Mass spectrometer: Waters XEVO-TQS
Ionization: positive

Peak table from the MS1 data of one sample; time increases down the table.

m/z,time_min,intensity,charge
790.650,8.55,1.1e8,-
790.586,8.55,1.1e8,-
790.010,8.55,1.0e8,-
791.098,8.55,9.3e7,-
790.714,8.55,9.3e7,-
790.778,8.55,9.2e7,-
791.034,8.55,9.0e7,-
791.162,8.55,9.0e7,-
791.226,8.55,8.7e7,-
790.842,8.55,8.5e7,-
791.290,8.55,8.5e7,-
790.906,8.55,8.5e7,-
790.970,8.55,8.4e7,-
791.354,8.55,7.5e7,-
791.418,8.55,7.4e7,-
791.482,8.55,6.7e7,-
627.913,8.55,6.6e7,-
804.542,8.55,6.4e7,-
627.849,8.55,5.7e7,-
805.182,8.55,5.5e7,-
808.255,8.55,5.2e7,-
764.530,8.55,5.2e7,-
807.999,8.55,5.2e7,-
805.246,8.55,5.1e7,-
807.871,8.55,5.0e7,-
764.658,8.55,4.6e7,-
848.394,8.58,5.3e7,-
627.785,8.58,5.3e7,-
628.617,8.62,7.6e7,-
628.937,8.62,6.3e7,-
672.087,8.62,4.5e7,-
628.553,8.65,8.0e7,-
628.681,8.65,7.5e7,-
629.002,8.65,7.1e7,-
628.873,8.65,6.8e7,-
628.809,8.65,6.8e7,-
628.745,8.65,6.6e7,-
629.066,8.65,6.4e7,-
623.368,8.65,5.4e7,-
623.240,8.65,5.3e7,-
